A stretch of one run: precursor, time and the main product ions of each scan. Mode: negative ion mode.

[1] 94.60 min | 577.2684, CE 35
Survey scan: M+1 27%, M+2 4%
225.0183 100
299.0841 88
277.2694 25
317.1307 7
207.0571 6
165.0015 6
299.9870 4
559.3898 3
521.2717 3
493.0714 3
558.3653 3
533.5389 2
226.0025 2
274.9410 2

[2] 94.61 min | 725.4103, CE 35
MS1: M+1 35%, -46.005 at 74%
679.2905 100
447.2603 6
211.0718 4
249.1601 4
429.1492 2

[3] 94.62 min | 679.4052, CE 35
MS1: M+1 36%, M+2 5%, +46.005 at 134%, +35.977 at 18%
211.0893 100
249.2639 76
447.2013 62
429.3369 50
485.0981 10
415.4703 8
253.0988 8
635.3547 5
633.3769 5
443.5197 4
661.3210 3
235.1686 2
557.1914 2

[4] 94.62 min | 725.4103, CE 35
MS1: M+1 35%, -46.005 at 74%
679.3193 100
680.2509 34
249.2110 4
211.2036 4
447.3065 4

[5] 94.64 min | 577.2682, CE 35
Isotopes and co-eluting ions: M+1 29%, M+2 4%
299.0790 100
225.0653 88
317.2291 14
277.2105 9
207.0322 7
469.1826 5
165.0138 5
533.3909 4
559.5984 3

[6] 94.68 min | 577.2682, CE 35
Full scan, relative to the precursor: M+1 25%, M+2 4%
225.0520 100
299.1517 94
277.2634 17
207.1004 7
165.0456 6
317.2875 4
558.6704 4
300.2048 3
523.3747 3
515.3253 2
425.1681 2
533.5856 2
521.6889 2
469.2461 2
226.0901 2
301.0087 2
541.2056 2

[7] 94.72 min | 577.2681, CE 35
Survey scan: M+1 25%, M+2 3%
224.9937 100
299.1486 78
207.0650 8
521.4637 7
559.2662 6
317.0624 5
533.4636 5
520.5361 5
541.4357 4
531.4102 3
164.8720 3
522.4971 2
469.3979 2
503.4169 2
545.3301 2

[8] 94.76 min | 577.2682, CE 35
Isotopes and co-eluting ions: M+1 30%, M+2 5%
225.0055 100
299.0643 80
277.2753 19
533.1328 16
207.0233 10
559.4188 10
164.9676 6
317.1115 5
300.1356 3
225.9464 3
520.7241 3
522.1132 2
515.5457 2

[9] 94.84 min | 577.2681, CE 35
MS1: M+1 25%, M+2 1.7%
225.0575 100
299.0704 83
277.2892 18
207.0096 10
559.5698 9
317.0797 7
533.0818 7
164.9028 6
300.2695 6
487.1611 5
515.5503 3
533.6857 3
226.2111 3
489.0484 3
520.8212 3
513.2714 3
535.4064 3
493.2343 2
544.9223 2
521.6458 2
372.2994 2

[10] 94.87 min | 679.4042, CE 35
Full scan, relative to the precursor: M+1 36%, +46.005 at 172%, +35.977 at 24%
211.1692 100
249.2653 84
447.3634 50
429.2903 44
415.3847 18
633.3336 17
635.3184 14
485.1573 12
253.1782 9
446.7593 8
615.4169 7
557.4592 6
661.4598 5
539.2348 4
499.3662 4
451.1594 3
638.5677 2
559.8874 2
235.1149 2
643.5145 2

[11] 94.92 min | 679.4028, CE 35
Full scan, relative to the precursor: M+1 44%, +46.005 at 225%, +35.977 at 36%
211.1575 100
249.2561 82
447.1684 64
429.3925 54
635.3481 21
615.3655 21
661.5975 18
633.3165 14
643.3258 12
485.1143 11
415.3400 9
253.1614 9
557.3693 7
539.5191 7
227.1902 4
632.3206 4
234.8716 4
451.3031 4
443.7052 4
575.3063 4
285.0901 3
393.1544 3
293.3634 3
339.1017 3
597.3315 3
341.2596 3

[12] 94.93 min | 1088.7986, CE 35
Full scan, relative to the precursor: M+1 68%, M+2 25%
1043.7733 100
1042.5330 34
758.6613 18
759.4951 17
836.6027 12
981.1758 11
712.9094 11
544.4572 7
713.5369 7
837.6606 6
999.2958 6
835.7632 6
675.4550 5
615.1539 5
790.2064 5
658.1708 5
915.3865 5
1043.1598 5
1045.1868 5
530.2433 4
840.4415 4
554.4038 4
776.3311 4
805.9114 3
1003.5861 3
788.9495 3
1009.5524 3
694.6251 3
505.2352 2
1046.6479 2
476.4339 2
1072.7251 2
1053.7334 2

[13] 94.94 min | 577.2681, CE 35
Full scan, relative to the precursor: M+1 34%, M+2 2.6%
225.0127 100
299.1390 77
277.2963 20
533.1724 15
492.9863 13
300.1265 9
559.3365 8
491.3884 6
513.1558 6
226.1168 6
476.2408 5
531.0396 4
521.5624 4
536.4385 3
520.8886 3
541.2253 3
317.3876 3
431.4437 3
165.1387 3
449.5386 2
278.2661 2
549.3013 2
451.5005 2
488.9655 2
515.9382 2

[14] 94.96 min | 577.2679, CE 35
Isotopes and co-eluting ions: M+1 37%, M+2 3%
225.0497 100
299.0905 85
533.2176 33
277.2470 17
493.0106 12
512.9951 11
515.3333 11
206.9466 11
558.6033 8
317.1734 8
520.4220 8
571.7885 6
505.5161 6
300.0957 5
487.3142 5
503.1694 5
559.7106 5
278.2511 5
469.1858 5
310.9865 4
541.3807 3
309.8369 3
164.8990 2
514.2983 2

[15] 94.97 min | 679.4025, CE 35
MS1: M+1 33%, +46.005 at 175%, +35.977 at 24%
211.1768 100
249.2507 77
447.2021 75
429.3214 70
633.2986 39
635.2519 34
615.2964 29
557.1252 15
661.3932 11
669.5401 9
443.3787 9
252.9086 8
481.7235 7
292.9821 7
575.2067 7
485.1372 7
513.7521 7
399.4440 7
606.1043 5
539.4526 5
636.9791 4
366.9063 4
425.4789 4
321.3700 3
401.0563 3
619.2566 3
427.1339 3
594.6350 3
617.6291 3
603.8344 3
337.3317 3
634.5594 2
375.6932 2
580.7308 2
445.1462 2
335.2554 2

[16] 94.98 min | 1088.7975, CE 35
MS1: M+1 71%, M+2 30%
1043.6902 100
759.6086 51
758.5518 31
1042.7581 22
712.6129 15
741.5758 8
1041.4402 7
713.5060 7
789.7451 5
996.0703 4
1047.2981 4
1024.7810 3
1071.7455 3
1028.2539 3
1045.3234 3
837.7030 3
1081.5461 2
740.2872 2
1044.3719 2
788.9681 2

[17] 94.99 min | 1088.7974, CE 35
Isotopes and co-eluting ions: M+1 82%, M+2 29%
1043.7003 100
1042.6434 51
758.3350 44
759.4318 24
712.7710 13
835.6600 9
789.5891 7
713.5570 7
790.4673 6
982.3132 4
999.2024 3
997.2169 2
1005.2073 2

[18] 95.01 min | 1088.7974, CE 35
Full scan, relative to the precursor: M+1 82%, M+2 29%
1044.7588 100
1043.6805 95
759.5200 39
758.6683 35
760.5017 25
789.6604 13
925.4008 8
713.5331 6
714.8436 6
712.4783 5
746.0162 4
790.5165 4
572.8086 4
860.1022 3
1058.6753 3
832.9589 3
748.5215 3
742.6224 3
893.6396 2
652.3877 2
837.8008 2
1072.8533 2

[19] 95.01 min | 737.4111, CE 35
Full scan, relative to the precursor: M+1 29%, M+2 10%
691.3279 100
591.2326 43
647.0458 7
547.1081 2

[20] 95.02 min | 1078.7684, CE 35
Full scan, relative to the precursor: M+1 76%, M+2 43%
750.5197 100
749.5455 79
748.6411 44
1044.1549 2

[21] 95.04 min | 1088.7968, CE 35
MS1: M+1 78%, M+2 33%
1042.6826 100
1043.7019 66
758.5123 33
712.6005 15
759.5931 14
741.4706 6
713.6715 5
790.5557 4
757.8912 4
968.6890 4
1005.4618 4
1071.5945 3
789.4302 3
1008.0581 2
598.7345 2
618.9387 2
710.6993 2
740.4000 2

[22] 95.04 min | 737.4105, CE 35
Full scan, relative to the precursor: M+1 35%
691.2343 100
591.1655 11

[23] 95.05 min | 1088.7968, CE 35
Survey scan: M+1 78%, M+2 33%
1044.6677 100
1043.5820 56
760.4452 39
759.4843 33
1072.4321 9
714.6625 9
713.8802 9
758.4419 8
1053.6176 7
741.4099 7
742.4713 7
1045.3345 7
746.4748 4
962.8373 4
712.5551 4
748.7693 4
461.4504 3
836.5908 3
1079.9585 3
872.5804 3
948.5304 3
732.1611 3
789.6361 3
1082.5714 3
859.6116 3
430.4805 2
773.6936 2
501.4630 2
762.3535 2
493.2816 2

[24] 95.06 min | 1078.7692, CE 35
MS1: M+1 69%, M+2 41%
750.5569 100
749.5762 45
748.4600 27

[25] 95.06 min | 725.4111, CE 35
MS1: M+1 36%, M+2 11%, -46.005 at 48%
679.1929 100
707.1557 33
579.0826 26
719.1320 15
522.5694 14
681.0671 12
397.3576 11
716.5005 10
552.3348 10
581.2919 10
461.2137 10
721.4659 10
584.8699 8
580.2344 7
499.5444 7
664.3387 7
536.0659 7
389.2715 7
708.5005 7
693.2390 6
634.7441 6
487.5309 6
395.2325 5
686.9640 5
681.8696 5
447.1543 5
501.3154 5
403.3084 4
654.7780 4
235.0783 4
211.2658 4
329.3317 4
624.5373 4
717.3405 3
585.8949 3
229.0821 3

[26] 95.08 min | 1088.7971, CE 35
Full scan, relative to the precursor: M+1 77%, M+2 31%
1042.6609 100
1043.6140 66
758.5012 41
712.5219 15
759.3833 12
713.6471 11
714.5079 4
788.6091 4
776.6312 3
789.7260 3

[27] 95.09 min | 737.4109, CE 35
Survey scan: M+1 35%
691.2676 100
591.2071 30
647.1735 3

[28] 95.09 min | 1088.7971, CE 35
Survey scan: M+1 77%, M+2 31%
1044.7657 100
1043.6581 82
759.4749 32
758.4677 26
760.5163 12
746.5400 9
713.5648 5
1074.8577 5
955.8613 4
1059.4618 4
714.5263 3
1071.3628 3
730.7428 3
1046.0334 2
1028.2273 2
715.6819 2
1046.7070 2
801.6812 2
1062.1753 2
1078.5195 2
1081.1479 2

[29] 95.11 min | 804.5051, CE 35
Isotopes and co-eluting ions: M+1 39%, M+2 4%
760.5622 100
759.4763 50
778.1947 4
788.3819 4
758.4756 4
777.3812 2

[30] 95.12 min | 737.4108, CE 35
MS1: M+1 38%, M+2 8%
691.2777 100
591.1260 13

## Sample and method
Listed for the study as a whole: Petroselinum crispum, blank sample
Mass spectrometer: LTQ-FT (Thermo Fisher Scientific)
Sample: treatment: cultivation shelf grown; cultivar: Paramount; organism: Petroselinum crispum; tissue: shoot
Title: LC-MS analysis of parsley
